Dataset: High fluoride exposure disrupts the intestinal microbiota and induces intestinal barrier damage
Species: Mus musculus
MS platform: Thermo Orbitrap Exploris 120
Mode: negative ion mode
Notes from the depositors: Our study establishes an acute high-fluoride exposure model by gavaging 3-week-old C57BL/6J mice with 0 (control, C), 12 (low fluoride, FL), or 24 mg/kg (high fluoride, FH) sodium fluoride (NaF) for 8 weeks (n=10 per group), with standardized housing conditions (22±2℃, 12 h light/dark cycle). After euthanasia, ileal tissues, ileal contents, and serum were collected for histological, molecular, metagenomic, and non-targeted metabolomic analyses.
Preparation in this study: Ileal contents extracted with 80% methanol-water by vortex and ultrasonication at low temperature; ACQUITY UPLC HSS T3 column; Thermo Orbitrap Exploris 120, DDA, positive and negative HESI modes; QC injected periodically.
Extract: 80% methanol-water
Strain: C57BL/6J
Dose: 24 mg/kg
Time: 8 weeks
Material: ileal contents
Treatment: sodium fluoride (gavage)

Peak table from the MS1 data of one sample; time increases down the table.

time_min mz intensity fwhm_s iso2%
3.54 492.077 7.3e5 3 -
3.54 215.536 6.1e5 7 -
3.54 655.150 5.4e5 2 -
3.54 241.119 2.7e6 2 -
3.54 371.134 2.5e6 2 -
3.54 491.121 2.1e6 3 -
3.54 279.090 1.4e6 3 -
3.54 449.108 5.9e5 2 -
3.54 441.176 5.0e5 3 -
3.55 397.099 5.5e5 2 -
3.55 513.106 4.3e5 3 -
3.55 216.087 4.2e5 2 -
3.55 172.098 1.6e6 2 -
3.55 569.096 1.1e6 3 -
3.55 301.140 8.9e5 2 -
3.55 277.082 6.4e5 2 -
3.56 365.080 1.7e6 3 -
3.56 533.129 8.0e5 2 -
3.56 265.082 4.7e5 2 -
3.56 664.294 8.6e5 2 -
3.56 222.026 6.2e5 2 -
3.57 157.050 1.0e6 2 -
3.57 363.108 6.0e5 3 -
3.57 472.200 2.6e6 2 34
3.57 499.219 9.1e5 2 -
3.58 435.140 1.8e6 2 6
3.58 403.160 1.3e6 4 -
3.58 498.200 4.4e5 3 -
3.58 371.097 3.1e6 2 -
3.58 434.103 6.3e5 2 -
3.58 305.106 5.0e5 3 -
3.59 497.075 3.0e6 4 -
3.59 129.055 2.4e6 5 -
3.59 248.034 1.2e6 4 -
3.59 356.182 8.5e5 3 -
3.59 603.228 8.5e5 2 -
3.59 307.139 2.0e6 3 -
3.59 365.196 7.0e5 3 -
3.59 471.186 5.0e5 3 -
3.60 401.181 3.2e6 3 -
3.60 459.129 1.1e6 2 -
3.60 525.034 1.0e6 5 -
3.60 421.184 8.9e5 2 -
3.60 583.268 5.4e5 2 -
3.60 441.176 4.6e5 3 -
3.60 206.082 4.5e5 2 -
3.60 495.103 4.0e5 1 -
3.60 213.963 7.6e5 9 -
3.61 466.234 2.3e6 2 7
3.61 247.118 9.6e5 3 -
3.61 593.150 6.9e5 3 -
3.61 557.140 4.5e5 4 -
3.61 565.119 2.4e6 3 8
3.61 449.202 6.4e5 2 -
3.61 445.134 4.6e5 3 -
3.62 431.098 3.6e6 2 4
3.62 420.169 1.8e6 3 -
3.62 158.082 4.3e5 2 -
3.62 408.151 5.5e5 3 -
3.63 473.108 1.9e6 2 5
3.63 294.098 5.8e5 3 -
3.63 187.861 4.2e5 7 -
3.63 535.181 4.1e5 2 -
3.63 415.103 1.4e6 2 -
3.63 374.163 4.5e5 3 -
3.63 685.299 9.3e5 4 -
3.64 239.092 1.7e6 2 -
3.64 241.108 1.7e6 2 -
3.64 335.124 7.1e5 2 -
3.64 565.191 6.2e5 2 -
3.64 595.166 5.8e5 2 -
3.64 389.181 4.6e5 2 -
3.64 549.254 4.2e5 2 -
3.64 230.103 6.5e5 2 -
3.64 72.922 4.9e5 1 -
3.64 541.265 4.7e5 5 -
3.64 700.304 4.3e5 4 -
3.64 202.108 4.2e5 3 -
3.65 679.299 2.1e6 2 -
3.65 347.134 2.0e6 2 -
3.65 516.262 1.8e6 3 7
3.65 535.108 1.7e6 3 6
3.65 192.066 1.2e6 2 -
3.65 225.113 1.1e6 2 -
3.65 275.103 7.1e5 2 -
3.65 609.145 6.6e5 2 -
3.65 633.292 6.6e5 2 -
3.65 281.139 4.8e5 4 -
3.65 674.284 4.4e5 2 -
3.65 338.172 4.3e5 3 -
3.65 651.283 4.1e5 3 -
3.65 429.082 1.3e6 3 -
3.65 467.166 1.2e6 2 -
3.65 387.092 1.1e6 2 -
3.65 427.196 4.9e5 4 -
3.65 371.134 3.9e5 2 -
3.66 334.132 7.0e5 3 -
3.66 380.174 3.4e6 3 3
3.66 648.299 1.7e6 2 -
3.66 365.080 7.2e5 3 -
3.66 317.124 6.3e5 3 -
3.66 407.946 4.2e5 2 -
3.67 671.301 2.1e6 2 -
3.67 346.077 1.6e6 2 -
3.67 567.171 1.4e6 2 -
3.67 319.058 9.5e5 2 33
3.67 448.200 9.1e5 3 -
3.67 403.197 8.8e5 3 -
3.67 364.179 6.8e5 2 -
3.67 237.080 1.7e6 6 -
3.67 527.086 1.4e6 4 -
3.67 495.118 1.4e6 6 -
3.67 249.088 9.3e5 2 -
3.67 513.070 8.7e5 8 -
3.67 131.071 7.9e5 3 -
3.67 461.108 7.9e5 3 -
3.67 321.101 6.5e5 4 -
3.67 566.123 5.9e5 2 -
3.67 259.155 5.2e5 3 -
3.68 261.134 8.9e5 3 -
3.68 525.234 6.4e5 3 -
3.68 508.221 4.9e5 2 -
3.68 434.221 4.8e5 4 -
3.68 739.187 4.7e5 3 -
3.68 417.176 4.5e5 3 -
3.68 625.140 4.3e5 3 -
3.68 392.137 1.1e6 3 -
3.68 604.273 6.3e5 3 -
3.68 121.029 5.2e5 2 -
3.68 417.118 4.2e5 2 -
3.68 348.148 4.0e5 2 -
3.69 172.098 9.2e5 2 -
3.69 307.085 4.8e5 4 -
3.69 785.192 7.1e5 2 -
3.69 243.062 4.5e5 20 -
3.70 435.223 6.3e5 5 -
3.70 533.130 5.0e5 2 -
3.70 537.080 3.4e6 2 34
3.70 431.097 3.1e6 3 -
3.70 501.103 3.0e6 2 -
3.70 564.099 1.8e6 2 -
3.70 569.092 8.5e5 3 -
3.70 439.161 4.0e5 3 -
3.70 361.222 3.6e6 3 -
3.70 349.149 3.4e6 2 -
3.70 487.124 1.2e6 2 -
3.70 511.284 1.0e6 4 -
3.70 405.171 8.7e5 3 -
3.70 295.060 6.1e5 2 -
3.70 549.254 4.5e5 2 -
3.71 206.082 1.3e6 2 -
3.71 207.069 9.1e5 4 -
3.71 692.332 7.2e5 4 -
3.71 241.071 6.8e5 4 -
3.71 242.139 7.1e5 4 -
3.71 633.293 5.2e5 3 -
3.72 525.270 1.6e6 3 15
3.72 933.207 9.8e5 1 -
3.72 637.176 4.4e5 3 -
3.72 641.291 1.5e6 2 -
3.72 333.639 1.4e6 7 -
3.72 399.165 1.3e6 4 -
3.72 173.081 1.1e6 2 -
3.72 685.299 8.5e5 2 -
3.72 298.042 6.6e5 4 -
3.72 324.054 4.7e5 3 -
3.72 803.322 4.2e5 1 -
3.73 494.093 1.2e6 2 -
3.73 552.267 5.9e5 2 -
3.73 570.255 4.2e5 2 -
3.73 768.319 3.9e5 1 -
3.73 273.134 3.9e5 3 -
3.73 467.074 2.6e6 2 31
3.73 293.106 1.0e6 3 -
3.73 405.211 7.6e5 2 -
3.73 332.632 5.5e5 5 -
3.73 672.287 4.4e5 3 -
3.73 433.207 4.0e5 3 -
3.74 547.238 9.4e5 2 -
3.74 877.182 8.6e5 1 -
3.74 423.168 8.5e5 5 -
3.74 669.274 5.9e5 2 -
3.74 359.116 4.3e5 5 -
3.74 516.262 1.1e6 3 -
3.74 269.045 8.9e5 3 -
3.74 508.073 7.9e5 3 -
3.74 379.212 6.4e5 3 -
3.74 891.161 5.9e5 2 -
3.74 676.295 5.2e5 2 -
3.74 404.174 5.0e5 3 -
3.74 361.150 4.9e5 3 -
3.74 382.189 4.8e5 3 -
3.75 163.040 2.9e6 2 -
3.75 560.265 2.2e6 2 -
3.75 481.053 1.1e6 2 25
3.75 877.341 1.1e6 2 -
3.75 469.208 1.0e6 3 -
3.75 231.077 8.9e5 2 -
3.75 489.139 8.6e5 3 -
3.75 665.282 6.6e5 2 -
3.75 962.381 5.5e5 2 -
3.75 290.106 5.3e5 2 -
3.75 524.232 3.9e5 4 -
3.75 976.362 1.6e6 2 27
3.75 75.256 7.5e5 3 -
3.75 919.941 4.5e5 5 -
3.76 695.290 6.5e5 3 -
3.76 75.312 5.3e5 3 -
3.76 308.077 4.2e5 2 -
3.76 87.009 1.9e6 28 -
3.76 519.114 8.2e5 2 -
3.76 472.254 7.8e5 2 -
3.76 598.265 7.7e5 3 -
3.76 942.943 4.8e5 2 -
3.76 294.098 4.3e5 2 -
3.76 630.203 4.3e5 3 -
3.77 117.019 6.7e5 65 -
3.77 362.163 5.2e5 4 -
3.77 565.191 5.0e5 2 -
3.77 604.273 4.6e5 3 -
3.77 306.109 4.5e5 5 -
3.77 323.116 4.3e5 5 -
3.77 579.171 7.2e5 2 -
3.77 236.092 7.0e5 2 -
3.77 413.145 6.2e5 2 -
3.77 365.196 4.1e5 4 -
3.78 385.186 3.5e6 2 -
3.78 669.304 2.9e6 3 -
3.78 565.119 1.6e6 3 -
3.78 498.252 1.2e6 4 -
3.78 473.322 8.1e5 5 -
3.78 425.175 5.7e5 1 -
3.78 515.086 4.7e5 2 -
3.78 305.106 2.5e6 5 -
3.78 251.059 1.7e6 3 -
3.78 450.197 1.5e6 2 -
3.78 423.179 1.2e6 2 -
3.78 405.158 1.1e6 5 -
3.78 408.205 8.3e5 4 -
3.78 289.074 8.2e5 3 -
3.78 621.266 6.9e5 3 -
3.78 393.075 4.0e5 3 -
3.78 357.082 3.9e5 2 -
3.79 918.487 9.3e5 2 -
3.79 896.938 5.4e5 3 -
3.79 775.411 4.5e5 1 -
3.79 245.092 1.8e6 2 -
3.79 535.108 1.1e6 3 -
3.79 790.356 6.6e5 2 -
3.79 888.477 3.0e6 2 19
3.79 220.061 1.4e6 2 -
3.79 568.255 9.9e5 3 -
3.79 125.068 8.7e5 3 -
3.79 347.134 8.6e5 2 -
3.79 388.180 7.3e5 3 -
3.79 523.254 4.7e5 2 -
3.79 359.133 4.1e5 4 -
3.79 548.043 3.9e5 2 -
3.80 197.807 1.3e6 6 -
3.80 662.296 1.3e6 3 -
3.80 75.149 1.3e6 4 -
3.80 195.810 9.2e5 5 -
3.80 499.985 6.3e5 2 -
3.80 363.180 4.5e5 2 -
3.80 75.260 3.9e5 3 -
3.80 560.265 1.9e6 2 -
3.80 654.299 1.4e6 3 -
3.80 904.936 1.4e6 2 -
3.80 206.082 1.1e6 2 -
3.80 482.286 9.5e5 5 -
3.80 199.805 7.7e5 4 -
3.80 431.098 7.5e5 3 -
3.80 690.316 7.1e5 4 -
3.80 927.938 6.6e5 2 -
3.80 351.217 6.5e5 2 -
3.80 311.222 4.5e5 2 -
3.80 429.158 4.1e5 8 -
3.81 336.148 1.3e6 3 -
3.81 663.300 8.8e5 3 -
3.81 381.191 8.0e5 3 -
3.81 432.206 5.9e5 5 -
3.81 344.654 5.4e5 3 -
3.81 242.139 4.9e5 3 -
3.81 215.092 4.5e5 5 -
3.81 415.160 7.5e5 2 -
3.81 418.226 6.0e5 3 -
3.81 164.836 4.9e5 6 -
3.81 359.206 4.7e5 6 -
3.82 546.273 2.4e6 5 -
3.82 517.284 2.1e6 3 -
3.82 162.839 1.2e6 7 -
3.82 160.842 1.2e6 8 -
3.82 367.212 4.1e5 10 -
3.82 259.118 5.5e5 3 -
3.82 507.223 4.5e5 2 -
3.83 395.091 2.1e6 3 -
3.83 485.166 1.9e6 2 -
3.83 389.217 1.4e6 2 -
3.83 165.055 6.6e5 2 -
3.83 466.291 6.2e5 2 -
3.83 271.108 5.3e5 3 -
3.83 460.273 4.6e5 3 -
3.83 544.257 1.5e6 5 -
3.83 823.910 8.2e5 1 -
3.83 541.112 6.5e5 3 -
3.83 305.124 5.5e5 4 -
3.83 553.191 4.9e5 2 -
3.83 588.211 4.0e5 2 -
3.84 303.606 7.1e5 7 -
3.84 234.056 4.7e5 15 -
3.84 692.334 4.7e5 2 -
3.84 393.064 2.3e6 3 -
3.84 447.092 1.7e6 2 -
3.84 918.393 1.1e6 2 -
3.84 453.094 9.0e5 2 -
3.84 433.113 8.5e5 1 -
3.84 591.260 7.9e5 3 -
3.84 407.174 5.2e5 10 -
3.84 587.233 4.3e5 1 -
3.84 248.092 3.9e5 2 -
3.85 930.393 2.1e6 2 -
3.85 607.129 1.6e6 3 -
3.85 383.170 9.5e5 3 -
3.85 287.149 9.0e5 2 -
3.85 782.837 8.6e5 1 -
3.85 815.389 8.2e5 3 -
3.85 751.132 8.1e5 2 -
3.85 287.611 6.6e5 3 -
3.85 838.914 1.9e6 2 -
3.85 409.106 8.2e5 3 -
3.85 835.244 7.3e5 1 -
3.85 447.129 5.2e5 2 -
3.85 245.093 4.2e5 2 -
3.85 249.080 4.1e5 5 -
3.85 411.086 4.0e5 3 -
3.86 864.292 1.1e6 2 -
3.86 294.138 4.7e5 1 -
3.86 128.035 4.6e5 3 -
3.86 376.142 4.5e5 8 -
3.86 253.050 2.2e6 4 -
3.86 581.771 1.9e6 2 -
3.86 132.571 1.4e6 3 -
3.86 555.127 4.7e5 4 -
3.86 171.066 4.3e5 4 -
3.86 132.821 4.1e5 3 -
3.87 349.001 2.0e6 9 -
3.87 231.123 9.6e5 2 -
3.87 598.265 7.1e5 3 -
3.87 935.223 1.5e6 1 -
3.87 513.232 8.3e5 2 -
3.87 654.801 5.8e5 2 -
3.87 824.410 5.7e5 5 -
3.87 311.055 3.0e6 3 -
3.87 851.111 2.7e6 2 25
3.87 817.318 5.5e5 2 -
3.87 132.568 4.4e5 3 -
3.88 553.074 2.6e6 3 26
3.88 335.022 1.8e6 5 -
3.88 776.150 9.0e5 1 -
3.88 881.122 5.3e5 1 -
3.88 529.065 2.4e6 4 -
3.88 535.373 1.7e6 2 -
3.88 832.325 1.4e6 2 -
3.88 419.191 8.7e5 2 -
3.88 305.115 7.9e5 3 -
3.88 353.066 7.6e5 2 -
3.88 555.669 7.1e5 1 -
3.88 204.066 7.1e5 2 -
3.88 573.274 4.7e5 2 -
3.89 597.278 2.7e6 2 -
3.89 373.186 1.7e6 2 -
3.89 345.227 9.3e5 2 -
3.89 577.119 8.4e5 3 -
3.89 580.094 8.1e5 3 -
3.89 668.287 6.8e5 5 -
3.89 241.108 6.0e5 2 -
3.89 348.148 5.9e5 3 -
3.89 585.085 5.1e5 2 -
3.89 861.916 4.7e5 3 -
3.89 73.483 6.5e5 2 -
3.89 590.209 5.7e5 3 -
3.90 333.639 2.9e6 5 -
3.90 73.372 2.0e6 3 -
3.90 553.653 4.8e5 2 -
3.90 477.102 4.6e5 3 -
3.90 421.152 4.3e5 1 -
3.90 541.112 4.1e5 2 -
3.90 524.298 1.8e6 22 -
3.90 599.357 1.0e6 1 -
3.90 721.308 9.0e5 2 -
3.90 297.614 6.1e5 5 -
3.90 484.273 4.9e5 2 -
3.90 445.076 4.5e5 2 -
3.90 383.170 4.3e5 1 -
3.90 486.252 4.2e5 1 -
3.90 941.448 3.9e5 2 -
3.91 609.386 3.1e6 2 -
3.91 347.207 1.2e6 2 -
3.91 670.313 7.4e5 1 -
3.91 243.077 6.8e5 1 -
